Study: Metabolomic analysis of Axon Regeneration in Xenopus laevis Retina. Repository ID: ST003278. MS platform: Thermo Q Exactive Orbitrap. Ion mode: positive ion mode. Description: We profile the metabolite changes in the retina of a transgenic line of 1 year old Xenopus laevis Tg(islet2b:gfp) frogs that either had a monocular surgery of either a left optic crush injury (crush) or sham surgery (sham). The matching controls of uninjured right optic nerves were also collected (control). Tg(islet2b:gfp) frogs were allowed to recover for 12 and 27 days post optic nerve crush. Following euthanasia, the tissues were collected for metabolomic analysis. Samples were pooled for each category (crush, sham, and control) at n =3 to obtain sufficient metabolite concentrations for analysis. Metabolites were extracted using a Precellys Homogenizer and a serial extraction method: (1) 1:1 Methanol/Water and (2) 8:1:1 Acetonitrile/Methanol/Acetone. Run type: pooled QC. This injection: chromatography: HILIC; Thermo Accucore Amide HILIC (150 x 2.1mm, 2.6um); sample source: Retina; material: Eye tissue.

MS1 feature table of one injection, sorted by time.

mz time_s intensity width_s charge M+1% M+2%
151.0963 127 1.5e5 10 - - -
171.1489 127 1.4e5 9 - - -
564.8890 127 1.3e5 8 - - -
719.3517 127 1.3e5 7 - - -
129.1022 127 1.3e5 8 - - -
367.2836 127 1.3e5 13 - - -
422.3833 127 1.2e5 5 - - -
102.0553 132 9.1e5 7 - - -
91.0545 132 8.8e4 7 - - -
284.3226 133 2.7e5 10 - - -
449.2865 133 2.3e5 6 - - -
388.3929 133 1.8e5 12 - - -
380.3362 133 1.8e5 4 - - -
391.1927 133 1.5e5 6 - - -
121.0163 133 1.1e5 5 - - -
536.6115 133 9.2e4 7 - - -
87.7026 133 8.7e4 13 - - -
372.0949 133 8.5e4 4 - - -
527.0792 133 8.3e4 5 - - -
106.0865 133 8.1e4 17 - - -
97.0400 136 1.0e6 9 - - -
284.2061 139 5.9e5 3 - - -
179.0635 139 2.4e5 7 - - -
536.6120 139 1.2e5 6 - - -
166.1436 139 1.1e5 17 - - -
550.6273 139 1.0e5 21 - - -
110.0715 139 8.5e4 4 - - -
429.3721 140 4.0e5 10 - - -
393.2853 140 3.0e5 7 - - -
708.5101 140 1.8e5 13 1 57 -
705.1334 140 1.1e5 18 - - -
408.3677 140 1.1e5 15 - - -
323.2979 140 9.1e4 17 - - -
99.0557 140 7.6e4 19 - - -
97.0400 142 1.2e6 4 1 6 -
86.0969 142 6.5e5 12 - - -
224.1853 142 3.8e5 7 - - -
208.1177 142 2.8e5 6 - - -
123.0554 142 1.5e5 9 - - -
77.0715 142 7.0e4 18 - - -
240.1802 143 1.3e6 7 1 14 -
228.2684 143 1.3e6 6 - - -
277.0773 143 1.3e6 7 1 21 -
432.2797 143 1.2e6 7 1 21 -
212.1490 143 1.2e6 10 1 11 -
233.2010 143 1.2e6 4 - - -
102.0553 143 1.2e6 8 - - -
331.2086 143 1.2e6 4 - - -
326.3776 143 1.2e6 7 1 22 -
278.0668 143 1.2e6 4 - - -
314.3048 143 1.1e6 4 1 20 -
301.0749 143 1.1e6 4 1 15 -
215.1252 143 1.0e6 4 - - -
133.0760 143 1.0e6 10 - - -
198.0975 143 1.0e6 7 - - -
532.3836 143 9.6e5 7 1 29 -
141.1385 143 9.6e5 4 - - -
576.4098 143 9.5e5 7 1 29 -
476.3060 143 9.3e5 7 - - -
69.0454 143 9.2e5 10 - - -
195.1225 143 9.1e5 7 1 12 -
488.3574 143 9.0e5 7 1 28 -
182.1902 143 8.9e5 6 - - -
620.4360 143 8.8e5 4 1 35 -
127.1230 143 8.7e5 7 - - -
318.2788 143 8.6e5 4 1 21 -
388.3931 143 8.6e5 7 1 37 -
146.1175 143 8.5e5 4 - - -
348.3256 143 8.5e5 7 - - -
387.0865 143 8.3e5 7 1 33 -
100.1124 143 8.3e5 7 - - -
566.3447 143 8.1e5 7 1 40 -
313.1981 143 8.1e5 4 - - -
139.1229 143 8.0e5 4 - - -
322.1350 143 7.9e5 7 1 20 -
393.2089 143 7.9e5 3 1 20 -
495.0898 143 7.9e5 7 1 28 -
270.2788 143 7.8e5 4 - - -
313.3207 143 7.8e5 7 - - -
371.0918 143 7.8e5 4 - - -
326.2532 143 7.8e5 7 - - -
130.1590 143 7.7e5 7 - - -
271.2740 143 7.4e5 7 - - -
312.2892 143 7.4e5 4 1 19 -
196.2058 143 7.0e5 4 - - -
336.3102 143 7.0e5 10 1 20 -
173.0784 143 6.8e5 4 - - -
365.1568 143 6.8e5 4 - - -
132.0032 143 6.7e5 4 - - -
602.2365 143 6.6e5 7 1 39 -
350.3259 143 6.6e5 7 - - -
610.3708 143 6.6e5 7 1 38 43
460.2684 143 6.5e5 10 - - -
444.3313 143 6.2e5 7 1 35 -
483.1648 143 6.2e5 10 - - -
359.2220 143 6.2e5 4 - - -
296.2944 143 6.1e5 4 - - -
654.3971 143 6.1e5 4 1 39 -
277.1046 143 6.1e5 4 - - -
520.3322 143 6.0e5 7 - - -
